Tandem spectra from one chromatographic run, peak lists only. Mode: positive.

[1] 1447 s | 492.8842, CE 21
strong (>30%): 102.1276 158.9640 202.0775 356.9089
medium (5-30%): 58.9121 99.8564 104.8735 119.0717 187.9525 203.0825 346.8163 367.3521 401.8877 492.8840

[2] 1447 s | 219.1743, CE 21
strong (>30%): 202.0778 219.1743
medium (5-30%): 55.9611 133.0546 159.9564

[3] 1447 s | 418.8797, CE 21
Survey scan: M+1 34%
strong (>30%): 202.0779 203.0852
medium (5-30%): 58.0603 84.9312 125.8268 149.0235 159.9841 192.7983 416.2951

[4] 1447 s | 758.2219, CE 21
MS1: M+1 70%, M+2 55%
strong (>30%): 299.0618 758.2215
medium (5-30%): 167.0554 202.0783 221.0849 225.0431 239.0950 281.0515 355.0696 359.0287 415.0364 429.0886 503.1075
weak (<5%): 149.0450

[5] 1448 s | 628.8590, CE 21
strong (>30%): 202.0777
medium (5-30%): 127.8880 203.0824 246.1864 345.8681 355.1265 455.9767 529.0845

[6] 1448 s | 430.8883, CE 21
strong (>30%): 98.9842 158.9642 202.0774 430.8871
medium (5-30%): 84.8757 97.0584 119.9571 294.8781

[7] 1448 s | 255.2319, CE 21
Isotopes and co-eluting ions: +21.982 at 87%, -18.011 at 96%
strong (>30%): 194.0089 202.0780 255.2316
medium (5-30%): 63.9380

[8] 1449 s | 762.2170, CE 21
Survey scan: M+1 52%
strong (>30%): 203.0858 762.2185
medium (5-30%): 184.0733 286.1367 351.9522 443.1918

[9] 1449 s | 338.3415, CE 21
strong (>30%): 338.3418
medium (5-30%): 57.0093 68.9651 82.0210 103.9265 121.9704 225.9256 284.0397

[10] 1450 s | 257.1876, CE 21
strong (>30%): 257.1878
medium (5-30%): 134.0396 138.9408

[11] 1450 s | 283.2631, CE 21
strong (>30%): 283.2631
medium (5-30%): 58.0707 63.9348 119.1148 161.8245 169.8037 197.1282 252.2008 278.9131

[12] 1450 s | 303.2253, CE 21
strong (>30%): 54.5221 54.7670 55.3473 56.7563 60.1305 102.1277 178.9200 284.7018

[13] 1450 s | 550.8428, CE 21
strong (>30%): 80.9479 84.0116 87.1113 103.8470

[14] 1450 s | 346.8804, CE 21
strong (>30%): 80.9479 203.0850
medium (5-30%): 82.1125 84.9128 206.8184 238.2524 281.1380

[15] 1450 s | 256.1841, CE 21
strong (>30%): 256.1841
medium (5-30%): 194.0092 203.0850
weak (<5%): 141.8521 239.1821 240.9025

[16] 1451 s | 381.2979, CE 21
strong (>30%): 67.0170 154.1923 202.7717 273.8841

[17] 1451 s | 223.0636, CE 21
strong (>30%): 223.0637
medium (5-30%): 127.8713 137.9923

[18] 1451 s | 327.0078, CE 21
strong (>30%): 55.9999 118.8887 259.2510 289.0733 296.8368

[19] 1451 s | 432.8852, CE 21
strong (>30%): 98.9844 210.9503 290.9316 432.8880

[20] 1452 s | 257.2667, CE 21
strong (>30%): 203.0853 257.2667
medium (5-30%): 88.0224 99.9315 107.0116 107.0363 141.1712 181.9801 195.8178

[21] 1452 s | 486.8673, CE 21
strong (>30%): 203.0853
medium (5-30%): 62.0329 89.9488 104.0635 105.0440 145.9856 158.9640 363.8679 390.7643

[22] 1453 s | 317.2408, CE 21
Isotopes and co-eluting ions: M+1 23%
strong (>30%): 74.0948 84.0573 102.1277 119.1364 120.8671

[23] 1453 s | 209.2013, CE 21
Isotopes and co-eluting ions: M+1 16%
strong (>30%): 209.2012
medium (5-30%): 203.0852
weak (<5%): 55.9863 149.0237 167.0341 205.2578

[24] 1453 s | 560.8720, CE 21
strong (>30%): 203.0856
medium (5-30%): 158.9643 288.9216 442.7103 560.8689

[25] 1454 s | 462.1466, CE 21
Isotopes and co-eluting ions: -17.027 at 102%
strong (>30%): 58.9253 86.8821 91.9434 124.1409 160.9800 177.2095 294.1862 295.2736

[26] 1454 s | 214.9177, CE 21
strong (>30%): 61.0626 74.0965 96.0478 154.1592 186.9231 214.9172

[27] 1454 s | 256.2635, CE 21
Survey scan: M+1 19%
strong (>30%): 256.2634
medium (5-30%): 194.0094 203.0850
weak (<5%): 106.8775 202.0653

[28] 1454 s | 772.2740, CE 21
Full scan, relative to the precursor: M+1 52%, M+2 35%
strong (>30%): 203.0857 772.2740
medium (5-30%): 132.9201 150.9468 242.2341 255.0631 325.7938 646.0099 695.0370

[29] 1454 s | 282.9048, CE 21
strong (>30%): 74.0201 246.7187 262.0777 282.9052

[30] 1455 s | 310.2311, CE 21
strong (>30%): 203.0851 207.1855 310.2311
medium (5-30%): 125.1072 187.0861 210.2588 228.9252 261.7620

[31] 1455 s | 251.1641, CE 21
strong (>30%): 251.1638
medium (5-30%): 102.8580 223.0749 224.1928 243.8274

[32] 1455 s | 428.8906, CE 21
strong (>30%): 87.0348 98.9841 256.1266 335.8401 341.0154 359.0286

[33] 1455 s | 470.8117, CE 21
strong (>30%): 203.0855
medium (5-30%): 79.8803 98.0409 117.9341 117.9989 219.8431 248.9384 325.8913 410.3677

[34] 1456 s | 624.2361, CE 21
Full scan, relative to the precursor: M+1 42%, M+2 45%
strong (>30%): 92.9885 95.8890 209.0372 221.0841 264.8173 295.1029 369.1221 607.2090 624.2360

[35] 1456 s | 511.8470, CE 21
strong (>30%): 95.0515 100.9149 112.1060 166.0309 217.1681 274.6953 389.1258 389.8179 476.7520

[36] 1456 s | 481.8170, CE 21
strong (>30%): 203.0855
medium (5-30%): 113.0886 176.1231 207.1149 324.3867

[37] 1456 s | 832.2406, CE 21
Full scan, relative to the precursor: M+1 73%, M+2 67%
strong (>30%): 355.0696 832.2401
medium (5-30%): 149.0452 221.0847 239.0954 281.0518 299.0619 341.0167 359.0268 429.0889
weak (<5%): 305.0897 415.0384 661.4642 821.9797

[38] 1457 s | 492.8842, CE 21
strong (>30%): 102.1276 158.9643 203.0853 492.8837
medium (5-30%): 68.9581 92.9057 170.7966 250.0862 410.2749

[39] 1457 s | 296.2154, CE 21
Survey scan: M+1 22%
strong (>30%): 203.0854 207.1857 296.2157
medium (5-30%): 66.0641 69.0805 87.9599 90.9765 125.1074 136.9039 146.8454 197.0720 294.2714

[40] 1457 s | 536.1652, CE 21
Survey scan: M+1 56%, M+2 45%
strong (>30%): 299.0631 536.1658
medium (5-30%): 277.2765 399.0888 409.8948

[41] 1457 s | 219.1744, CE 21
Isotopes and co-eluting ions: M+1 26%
strong (>30%): 219.1742
medium (5-30%): 98.1375 143.1749 195.2378
weak (<5%): 88.1181

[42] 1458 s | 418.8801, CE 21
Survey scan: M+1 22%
strong (>30%): 125.0224 182.8218 290.3379 384.0197 385.4476 418.8795

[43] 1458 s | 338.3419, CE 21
strong (>30%): 338.3416
medium (5-30%): 58.0242 120.0491 124.9866 130.8633 218.1972

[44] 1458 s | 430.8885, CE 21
strong (>30%): 98.9842 203.0852 430.8872
medium (5-30%): 53.0279 79.0578 87.0692 96.1280 126.8870 142.0461 160.9787 208.9535 320.9177 376.8384

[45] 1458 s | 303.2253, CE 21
strong (>30%): 59.8123 102.1278 103.3784 125.6959 272.7292
medium (5-30%): 193.4505

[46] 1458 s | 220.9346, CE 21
strong (>30%): 90.9766 202.0778
medium (5-30%): 60.0524 70.0041 108.0196

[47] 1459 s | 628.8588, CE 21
strong (>30%): 202.0774
medium (5-30%): 86.0818 89.8675 492.8823 503.1244 544.5690

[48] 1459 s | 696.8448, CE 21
strong (>30%): 202.0780
medium (5-30%): 203.0854 215.8437 312.2836

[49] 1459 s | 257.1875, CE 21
strong (>30%): 202.0775 257.1876
medium (5-30%): 82.9185 90.8866 193.1375 198.0780

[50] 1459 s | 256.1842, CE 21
strong (>30%): 256.1841
medium (5-30%): 194.0094 202.0776
weak (<5%): 128.0830 222.2607

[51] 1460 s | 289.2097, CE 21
strong (>30%): 90.9767 158.9641 202.0776 220.9346
medium (5-30%): 51.0579 77.0187 77.1010 88.1116 202.9196 203.0830 212.9845 228.8589

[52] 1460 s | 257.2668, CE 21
strong (>30%): 202.0779 257.2668
medium (5-30%): 58.9606 90.1021 109.1115

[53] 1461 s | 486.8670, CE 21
strong (>30%): 202.0776
medium (5-30%): 92.0399 203.0843 256.8656 350.8909 356.9382

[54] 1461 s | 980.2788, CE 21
strong (>30%): 202.0778
medium (5-30%): 207.7967 579.0780 706.5164 980.2812

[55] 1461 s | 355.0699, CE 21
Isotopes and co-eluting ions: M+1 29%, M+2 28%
strong (>30%): 355.0702
medium (5-30%): 73.0469 163.8770 165.1387 208.2613 244.9783 264.2288 285.0104

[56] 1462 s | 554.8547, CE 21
strong (>30%): 58.9476 67.0252 75.9159 121.8825 145.1208 214.2498 309.3604 314.0439 321.8797 358.2510 500.4614

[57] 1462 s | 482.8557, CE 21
strong (>30%): 80.9478 94.0686 455.1513 482.8583

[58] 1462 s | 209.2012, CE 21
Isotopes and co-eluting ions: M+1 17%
strong (>30%): 209.2011
weak (<5%): 52.0081 77.0345 95.9913 110.1473 121.1005 121.9523 149.0231 191.1799

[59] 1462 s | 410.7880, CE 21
strong (>30%): 52.1866 52.9782 67.4584 78.7079 83.6499 83.6887 105.2851 119.6740 335.3596 342.5045 371.4478

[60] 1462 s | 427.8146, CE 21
strong (>30%): 52.0629 52.9987 61.8857 206.8330

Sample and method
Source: Homo sapiens; human cytomegalovirus
Acquired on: Thermo Orbitrap Exploris 240
Study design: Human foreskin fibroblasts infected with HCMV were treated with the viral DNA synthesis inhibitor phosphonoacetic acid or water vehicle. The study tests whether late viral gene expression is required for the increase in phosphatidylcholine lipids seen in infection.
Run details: treatment: HCMV infection with phosphonoacetic acid; strain: primary human foreskin fibroblasts (HFF); method: positive mode, reversed phase C18; material: cultured primary fibroblast cells; time: 72 hours post infection; dose: 100 ug/mL
Study: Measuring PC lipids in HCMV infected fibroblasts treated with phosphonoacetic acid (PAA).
